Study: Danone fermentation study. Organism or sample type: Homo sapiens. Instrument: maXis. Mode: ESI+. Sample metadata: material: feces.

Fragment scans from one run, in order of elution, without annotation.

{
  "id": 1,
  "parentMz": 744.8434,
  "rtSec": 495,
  "mzs": [87.046, 226.953, 294.934, 364.261, 430.929, 459.314, 467.800, 545.370, 554.892, 611.424, 669.821, 680.446, 703.443, 744.849],
  "intensities": [16, 17, 14, 14, 11, 10, 10, 16, 14, 11, 10, 10, 11, 100]
}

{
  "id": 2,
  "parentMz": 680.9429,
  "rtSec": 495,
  "mzs": [85.102, 158.963, 303.143, 331.209, 337.101, 338.108, 365.135, 366.137, 367.145, 524.291, 677.401, 678.445, 678.486, 680.946],
  "intensities": [7, 6, 5, 6, 62, 15, 100, 20, 10, 7, 7, 17, 5, 36]
}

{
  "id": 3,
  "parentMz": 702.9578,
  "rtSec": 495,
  "mzs": [226.950, 242.850, 256.166, 362.930, 365.139, 430.914, 669.437, 681.581, 699.443, 699.985, 700.404, 700.489, 701.426, 702.956],
  "intensities": [41, 14, 15, 16, 22, 25, 15, 14, 27, 44, 15, 21, 14, 100]
}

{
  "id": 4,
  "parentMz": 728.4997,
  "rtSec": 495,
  "mzs": [99.080, 117.090, 175.135, 186.125, 244.165, 302.209, 331.225, 679.459, 717.502, 724.972, 725.500, 726.015, 726.522, 728.498],
  "intensities": [1, 1, 1, 1, 1, 1, 1, 1, 1, 2, 3, 4, 5, 100]
}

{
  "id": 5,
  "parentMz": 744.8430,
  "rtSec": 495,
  "mzs": [158.964, 200.949, 247.835, 302.221, 316.205, 336.931, 438.285, 445.783, 472.894, 531.253, 582.894, 742.463, 743.180, 744.850],
  "intensities": [6, 10, 6, 6, 9, 8, 7, 6, 7, 6, 6, 6, 10, 100]
}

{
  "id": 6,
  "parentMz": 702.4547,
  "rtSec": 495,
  "mzs": [117.090, 158.965, 166.125, 226.950, 430.915, 669.438, 669.810, 670.407, 693.449, 698.964, 699.463, 699.974, 700.475, 702.456],
  "intensities": [28, 24, 22, 72, 27, 28, 17, 15, 14, 33, 28, 28, 25, 100]
}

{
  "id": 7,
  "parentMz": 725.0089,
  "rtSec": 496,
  "mzs": [117.088, 175.128, 186.123, 244.158, 252.882, 273.185, 302.208, 389.251, 448.283, 505.339, 563.373, 599.435, 722.586, 723.383],
  "intensities": [72, 70, 78, 57, 56, 61, 100, 88, 84, 65, 58, 66, 76, 95]
}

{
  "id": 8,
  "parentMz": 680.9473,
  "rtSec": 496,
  "mzs": [81.032, 175.956, 337.102, 338.097, 356.241, 365.136, 366.139, 631.399, 677.404, 677.961, 678.399, 678.479, 679.447, 680.941],
  "intensities": [6, 5, 68, 9, 6, 100, 18, 5, 14, 16, 6, 6, 9, 35]
}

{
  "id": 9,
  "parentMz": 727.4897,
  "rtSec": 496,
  "mzs": [117.091, 175.130, 186.124, 215.148, 273.187, 360.246, 389.266, 447.287, 505.347, 724.465, 724.972, 725.469, 725.511, 727.493],
  "intensities": [6, 3, 4, 4, 3, 3, 3, 3, 3, 14, 12, 5, 7, 100]
}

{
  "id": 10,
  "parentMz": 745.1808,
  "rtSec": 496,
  "mzs": [117.089, 175.040, 200.947, 273.203, 298.338, 383.269, 506.327, 611.386, 738.189, 743.184, 743.228, 743.265, 743.535, 745.186],
  "intensities": [18, 6, 6, 9, 6, 6, 7, 7, 7, 9, 9, 7, 8, 100]
}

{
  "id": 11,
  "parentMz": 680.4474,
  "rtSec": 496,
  "mzs": [101.061, 184.888, 200.950, 217.137, 226.957, 337.105, 338.113, 365.137, 366.142, 621.412, 677.400, 677.468, 678.469, 680.438],
  "intensities": [8, 5, 5, 5, 6, 70, 23, 100, 22, 5, 8, 9, 5, 34]
}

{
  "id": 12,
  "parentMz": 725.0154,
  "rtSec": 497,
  "mzs": [117.092, 186.121, 226.954, 302.211, 313.202, 331.229, 505.332, 561.368, 621.427, 721.599, 721.987, 722.503, 722.597, 723.471],
  "intensities": [45, 35, 54, 39, 40, 50, 58, 36, 35, 56, 100, 39, 36, 45]
}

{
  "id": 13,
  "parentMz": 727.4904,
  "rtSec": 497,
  "mzs": [115.075, 117.096, 175.135, 214.140, 320.865, 337.111, 365.137, 436.339, 717.520, 724.465, 724.973, 725.467, 725.510, 727.490],
  "intensities": [3, 3, 2, 3, 3, 6, 3, 2, 3, 9, 11, 6, 5, 100]
}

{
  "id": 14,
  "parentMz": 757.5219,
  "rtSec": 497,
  "mzs": [87.041, 158.970, 184.076, 226.950, 337.107, 488.866, 724.473, 727.504, 728.005, 728.503, 753.995, 755.507, 755.546, 757.520],
  "intensities": [7, 9, 9, 20, 10, 9, 8, 13, 14, 18, 9, 7, 8, 100]
}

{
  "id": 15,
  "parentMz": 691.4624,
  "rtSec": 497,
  "mzs": [89.058, 101.053, 200.952, 226.952, 272.157, 294.186, 301.212, 420.913, 472.990, 494.370, 655.331, 658.435, 689.474, 691.457],
  "intensities": [9, 11, 11, 44, 11, 10, 13, 10, 12, 11, 10, 10, 15, 100]
}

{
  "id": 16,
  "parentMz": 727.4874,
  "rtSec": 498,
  "mzs": [115.074, 186.123, 301.197, 337.103, 338.110, 371.242, 387.234, 447.293, 632.894, 724.464, 724.963, 725.508, 725.807, 727.489],
  "intensities": [6, 3, 3, 38, 6, 3, 3, 3, 3, 7, 12, 7, 3, 100]
}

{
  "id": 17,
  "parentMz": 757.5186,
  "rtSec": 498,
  "mzs": [117.090, 175.132, 226.951, 352.903, 365.135, 366.139, 712.255, 727.502, 728.498, 729.008, 755.042, 755.510, 755.544, 757.522],
  "intensities": [9, 4, 5, 5, 19, 4, 4, 4, 6, 4, 8, 5, 8, 100]
}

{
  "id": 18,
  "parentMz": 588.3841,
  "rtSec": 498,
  "mzs": [173.119, 184.889, 255.125, 275.137, 303.039, 518.816, 530.975, 533.352, 559.380, 567.365, 567.404, 571.133, 586.461, 588.386],
  "intensities": [4, 5, 4, 4, 4, 4, 5, 5, 7, 5, 4, 5, 6, 100]
}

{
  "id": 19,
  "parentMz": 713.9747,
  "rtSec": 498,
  "mzs": [115.075, 185.118, 214.136, 325.206, 369.224, 448.311, 561.361, 679.460, 680.446, 681.442, 690.469, 710.417, 711.407, 713.973],
  "intensities": [22, 22, 28, 17, 15, 10, 11, 10, 27, 11, 12, 11, 14, 100]
}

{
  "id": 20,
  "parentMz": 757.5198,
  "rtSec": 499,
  "mzs": [117.089, 158.966, 184.069, 226.953, 233.176, 244.165, 365.135, 366.137, 420.881, 621.410, 728.483, 755.045, 755.538, 757.520],
  "intensities": [2, 4, 3, 3, 3, 3, 15, 7, 3, 2, 2, 10, 8, 100]
}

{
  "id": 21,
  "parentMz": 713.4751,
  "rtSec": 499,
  "mzs": [87.046, 115.077, 174.958, 184.887, 200.123, 325.203, 680.449, 690.489, 690.980, 710.423, 710.468, 710.989, 711.483, 713.475],
  "intensities": [10, 7, 6, 6, 11, 8, 6, 6, 10, 19, 5, 11, 10, 100]
}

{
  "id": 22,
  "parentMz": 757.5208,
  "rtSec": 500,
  "mzs": [117.092, 133.090, 175.132, 233.172, 273.186, 347.172, 365.138, 366.140, 658.937, 728.491, 746.517, 755.033, 755.540, 757.521],
  "intensities": [3, 1, 1, 1, 2, 1, 5, 2, 1, 2, 1, 2, 6, 100]
}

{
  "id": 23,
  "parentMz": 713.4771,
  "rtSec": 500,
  "mzs": [87.047, 115.074, 200.125, 229.143, 325.195, 505.337, 679.470, 690.984, 709.420, 709.468, 710.423, 710.478, 710.999, 713.475],
  "intensities": [6, 4, 3, 3, 5, 4, 3, 5, 4, 3, 4, 5, 6, 100]
}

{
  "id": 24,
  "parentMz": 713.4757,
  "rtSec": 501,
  "mzs": [115.077, 200.115, 200.949, 242.848, 243.157, 661.957, 690.459, 690.975, 709.949, 710.449, 710.492, 710.996, 711.517, 713.475],
  "intensities": [3, 3, 3, 2, 2, 2, 5, 3, 2, 3, 2, 9, 4, 100]
}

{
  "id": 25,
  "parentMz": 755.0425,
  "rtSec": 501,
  "mzs": [99.080, 175.133, 226.953, 233.170, 255.160, 273.185, 331.204, 365.131, 389.256, 447.286, 505.346, 563.377, 753.505, 755.047],
  "intensities": [38, 30, 24, 21, 23, 55, 20, 23, 23, 20, 26, 21, 53, 100]
}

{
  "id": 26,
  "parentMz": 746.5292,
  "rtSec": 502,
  "mzs": [99.080, 117.089, 175.134, 186.123, 215.147, 233.175, 244.168, 273.188, 447.292, 505.335, 563.386, 621.416, 743.529, 744.845],
  "intensities": [11, 20, 6, 20, 20, 11, 10, 17, 11, 8, 6, 11, 7, 100]
}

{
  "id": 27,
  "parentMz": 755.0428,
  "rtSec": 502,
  "mzs": [117.090, 158.967, 200.954, 244.177, 389.248, 447.300, 505.337, 561.363, 563.380, 621.402, 728.494, 746.524, 753.491, 755.042],
  "intensities": [35, 12, 13, 14, 24, 16, 22, 12, 20, 17, 14, 19, 24, 100]
}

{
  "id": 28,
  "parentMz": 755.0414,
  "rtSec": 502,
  "mzs": [81.031, 117.091, 186.126, 215.140, 233.179, 244.162, 273.195, 302.206, 389.254, 447.304, 737.491, 746.528, 747.519, 755.046],
  "intensities": [15, 28, 20, 14, 20, 18, 16, 24, 15, 18, 14, 17, 16, 100]
}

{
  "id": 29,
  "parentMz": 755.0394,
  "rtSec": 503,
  "mzs": [117.090, 175.135, 215.145, 313.201, 389.264, 429.278, 447.290, 505.334, 563.381, 621.423, 679.455, 737.508, 747.047, 755.045],
  "intensities": [30, 27, 31, 18, 24, 21, 24, 30, 23, 21, 31, 19, 20, 100]
}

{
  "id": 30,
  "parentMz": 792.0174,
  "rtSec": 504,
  "mzs": [87.043, 133.087, 216.919, 226.953, 365.134, 592.815, 745.190, 747.474, 757.004, 757.520, 758.016, 758.523, 759.031, 790.475],
  "intensities": [5, 5, 7, 8, 5, 6, 4, 4, 5, 100, 69, 33, 25, 7]
}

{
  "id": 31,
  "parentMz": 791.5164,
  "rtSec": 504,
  "mzs": [90.976, 158.964, 184.074, 337.101, 756.513, 757.027, 757.517, 757.721, 758.023, 758.472, 758.529, 759.033, 787.559, 789.472],
  "intensities": [9, 6, 9, 7, 15, 11, 100, 9, 85, 10, 27, 13, 12, 7]
}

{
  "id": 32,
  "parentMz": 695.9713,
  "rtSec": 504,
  "mzs": [87.044, 145.083, 158.965, 184.888, 216.919, 226.951, 259.164, 325.200, 420.878, 675.454, 692.445, 693.430, 693.474, 695.974],
  "intensities": [100, 43, 37, 63, 42, 61, 41, 37, 100, 64, 39, 42, 48, 97]
}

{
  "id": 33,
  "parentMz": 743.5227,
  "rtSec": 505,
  "mzs": [81.031, 99.080, 117.090, 175.134, 186.123, 233.174, 244.166, 273.187, 389.254, 447.289, 505.338, 506.337, 563.382, 621.412],
  "intensities": [52, 57, 77, 49, 53, 51, 100, 59, 55, 77, 64, 39, 48, 38]
}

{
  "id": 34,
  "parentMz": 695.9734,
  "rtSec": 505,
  "mzs": [87.045, 99.079, 226.950, 229.147, 337.102, 420.880, 488.867, 646.927, 675.454, 692.444, 693.477, 694.121, 694.466, 695.978],
  "intensities": [55, 12, 40, 12, 21, 15, 17, 12, 25, 15, 26, 13, 14, 100]
}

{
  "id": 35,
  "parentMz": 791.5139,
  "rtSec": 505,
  "mzs": [226.954, 352.901, 747.450, 756.509, 757.016, 757.520, 758.022, 758.521, 759.026, 759.529, 787.526, 789.498, 789.565, 791.513],
  "intensities": [8, 5, 5, 14, 6, 100, 84, 38, 16, 5, 7, 10, 8, 7]
}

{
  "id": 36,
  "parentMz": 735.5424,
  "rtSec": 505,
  "mzs": [99.079, 108.085, 115.075, 117.093, 166.129, 175.131, 184.889, 226.948, 233.174, 267.178, 291.217, 698.454, 698.961, 733.532],
  "intensities": [78, 66, 45, 47, 39, 71, 39, 100, 54, 36, 44, 94, 74, 61]
}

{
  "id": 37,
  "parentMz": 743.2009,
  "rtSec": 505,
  "mzs": [81.031, 117.092, 175.131, 215.147, 226.949, 233.172, 244.169, 273.188, 331.215, 447.295, 505.336, 563.372, 679.456, 737.502],
  "intensities": [26, 100, 63, 27, 26, 41, 58, 37, 27, 32, 72, 42, 34, 41]
}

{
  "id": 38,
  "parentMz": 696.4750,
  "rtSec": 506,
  "mzs": [87.044, 90.977, 158.964, 216.923, 226.950, 229.144, 287.193, 337.100, 675.450, 675.930, 675.969, 693.460, 694.480, 696.479],
  "intensities": [79, 21, 24, 42, 23, 28, 19, 22, 46, 33, 27, 26, 20, 100]
}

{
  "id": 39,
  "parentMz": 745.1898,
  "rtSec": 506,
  "mzs": [81.031, 115.074, 117.090, 185.116, 186.124, 215.140, 244.164, 273.185, 563.379, 679.462, 742.490, 742.993, 743.518, 745.182],
  "intensities": [10, 14, 18, 11, 18, 14, 14, 24, 13, 16, 16, 13, 12, 100]
}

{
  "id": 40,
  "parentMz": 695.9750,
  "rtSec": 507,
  "mzs": [87.043, 158.968, 184.888, 203.127, 226.951, 420.883, 488.781, 623.928, 649.416, 675.446, 676.970, 692.448, 693.499, 695.976],
  "intensities": [48, 16, 13, 16, 32, 11, 10, 10, 10, 21, 11, 13, 28, 100]
}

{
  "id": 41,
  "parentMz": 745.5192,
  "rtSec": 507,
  "mzs": [117.092, 175.133, 215.146, 233.179, 244.167, 273.188, 563.378, 621.417, 679.453, 742.496, 743.004, 743.514, 743.876, 745.519],
  "intensities": [28, 14, 16, 12, 13, 16, 11, 14, 9, 44, 39, 22, 9, 100]
}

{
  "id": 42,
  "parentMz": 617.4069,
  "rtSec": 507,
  "mzs": [184.892, 186.084, 235.156, 278.197, 289.899, 318.983, 337.117, 394.799, 443.277, 611.017, 614.398, 614.933, 615.568, 617.412],
  "intensities": [5, 5, 6, 5, 5, 5, 5, 5, 5, 5, 5, 8, 9, 100]
}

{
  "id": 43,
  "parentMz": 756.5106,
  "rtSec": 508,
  "mzs": [117.093, 175.131, 215.145, 226.954, 244.168, 302.208, 365.139, 389.254, 505.332, 747.040, 753.492, 754.031, 754.529, 756.514],
  "intensities": [2, 3, 3, 2, 2, 3, 3, 3, 3, 3, 3, 4, 3, 100]
}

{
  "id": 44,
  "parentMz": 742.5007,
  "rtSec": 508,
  "mzs": [115.073, 117.091, 157.123, 175.130, 186.125, 247.830, 272.180, 273.185, 387.238, 505.329, 737.507, 739.515, 740.508, 742.500],
  "intensities": [10, 18, 11, 12, 9, 11, 14, 15, 16, 9, 19, 11, 9, 100]
}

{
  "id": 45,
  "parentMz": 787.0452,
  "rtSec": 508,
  "mzs": [117.089, 200.955, 226.952, 447.301, 448.294, 756.169, 756.511, 757.516, 758.026, 783.550, 784.056, 784.560, 785.516, 787.044],
  "intensities": [5, 4, 15, 6, 5, 5, 24, 25, 9, 6, 7, 7, 9, 100]
}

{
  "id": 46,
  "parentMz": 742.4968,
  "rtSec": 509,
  "mzs": [115.076, 175.132, 185.115, 233.177, 243.157, 244.167, 273.178, 305.871, 505.341, 719.500, 738.500, 740.019, 740.509, 742.498],
  "intensities": [11, 8, 8, 8, 8, 8, 8, 6, 8, 9, 8, 6, 7, 100]
}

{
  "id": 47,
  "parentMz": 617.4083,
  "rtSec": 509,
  "mzs": [157.122, 177.111, 184.889, 209.983, 226.949, 337.105, 338.115, 376.942, 594.416, 594.914, 614.920, 615.430, 615.467, 617.411],
  "intensities": [6, 3, 4, 4, 5, 4, 6, 4, 4, 7, 8, 11, 6, 100]
}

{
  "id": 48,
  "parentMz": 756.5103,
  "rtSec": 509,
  "mzs": [117.089, 214.086, 215.147, 226.951, 273.182, 302.212, 389.271, 447.300, 488.870, 503.326, 752.478, 754.037, 754.540, 756.516],
  "intensities": [2, 3, 2, 4, 3, 4, 3, 3, 3, 3, 3, 3, 9, 100]
}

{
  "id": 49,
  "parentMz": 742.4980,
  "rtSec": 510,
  "mzs": [87.042, 99.080, 158.964, 175.135, 271.156, 447.292, 467.301, 621.425, 679.471, 719.996, 737.492, 740.011, 740.514, 742.492],
  "intensities": [4, 12, 5, 5, 4, 4, 4, 5, 7, 5, 4, 8, 6, 100]
}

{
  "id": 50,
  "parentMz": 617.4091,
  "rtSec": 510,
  "mzs": [90.978, 184.889, 326.850, 399.749, 414.770, 573.372, 582.416, 597.407, 614.938, 615.381, 615.435, 615.480, 615.572, 617.411],
  "intensities": [5, 4, 4, 4, 4, 9, 4, 4, 6, 5, 8, 5, 7, 100]
}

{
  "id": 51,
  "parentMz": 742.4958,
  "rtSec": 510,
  "mzs": [117.091, 175.129, 226.949, 233.175, 467.307, 540.891, 679.469, 719.498, 719.997, 737.495, 738.502, 740.020, 740.515, 742.497],
  "intensities": [4, 4, 4, 4, 4, 4, 4, 6, 6, 6, 5, 7, 5, 100]
}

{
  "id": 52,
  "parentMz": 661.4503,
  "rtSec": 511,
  "mzs": [117.092, 153.057, 184.891, 226.951, 252.872, 346.794, 359.214, 524.835, 590.390, 658.977, 659.375, 659.430, 659.516, 661.451],
  "intensities": [5, 5, 13, 7, 7, 5, 4, 8, 4, 11, 5, 5, 6, 100]
}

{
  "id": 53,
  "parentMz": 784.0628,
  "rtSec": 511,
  "mzs": [81.028, 117.089, 175.130, 184.889, 186.119, 226.952, 255.156, 273.185, 331.209, 563.378, 621.424, 779.506, 780.493, 784.071],
  "intensities": [31, 52, 28, 32, 26, 28, 29, 38, 55, 25, 28, 27, 28, 100]
}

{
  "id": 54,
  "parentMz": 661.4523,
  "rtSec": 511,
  "mzs": [135.103, 157.123, 158.963, 184.890, 226.951, 233.077, 252.876, 320.859, 337.112, 524.833, 658.315, 659.422, 659.477, 661.452],
  "intensities": [3, 4, 3, 7, 5, 4, 5, 4, 4, 3, 3, 3, 5, 100]
}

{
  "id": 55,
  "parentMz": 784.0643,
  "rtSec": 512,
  "mzs": [175.132, 184.888, 186.127, 226.953, 273.183, 389.246, 447.292, 505.346, 563.362, 619.402, 621.412, 780.492, 781.579, 784.065],
  "intensities": [30, 17, 17, 17, 14, 20, 20, 13, 22, 20, 21, 17, 14, 100]
}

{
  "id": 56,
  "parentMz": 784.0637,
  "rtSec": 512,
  "mzs": [117.091, 157.102, 175.133, 226.954, 233.173, 244.168, 389.247, 447.291, 563.375, 621.418, 737.496, 775.557, 780.510, 784.064],
  "intensities": [25, 10, 16, 14, 9, 10, 18, 15, 12, 8, 15, 12, 8, 100]
}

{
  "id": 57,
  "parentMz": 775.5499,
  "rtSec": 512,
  "mzs": [81.031, 117.091, 175.132, 186.123, 215.145, 233.175, 244.169, 273.189, 331.231, 389.251, 447.295, 621.420, 742.498, 743.002],
  "intensities": [45, 100, 42, 80, 42, 76, 50, 54, 36, 36, 58, 44, 44, 43]
}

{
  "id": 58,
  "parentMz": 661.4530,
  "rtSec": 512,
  "mzs": [87.047, 101.094, 157.119, 163.001, 184.108, 184.891, 185.889, 226.953, 320.874, 326.898, 658.311, 658.982, 659.491, 661.450],
  "intensities": [5, 4, 3, 3, 3, 5, 3, 3, 4, 3, 3, 5, 6, 100]
}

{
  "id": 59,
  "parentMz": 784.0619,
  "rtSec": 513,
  "mzs": [81.033, 117.090, 175.129, 244.161, 365.140, 371.240, 389.250, 505.344, 563.386, 621.420, 679.459, 737.487, 782.555, 784.064],
  "intensities": [17, 20, 16, 14, 13, 13, 27, 33, 15, 16, 19, 15, 15, 100]
}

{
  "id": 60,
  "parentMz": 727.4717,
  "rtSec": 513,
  "mzs": [87.041, 146.091, 157.125, 184.874, 200.121, 229.142, 338.106, 371.239, 704.467, 704.968, 709.979, 724.990, 725.491, 727.472],
  "intensities": [3, 3, 2, 2, 3, 4, 3, 4, 8, 6, 3, 14, 5, 100]
}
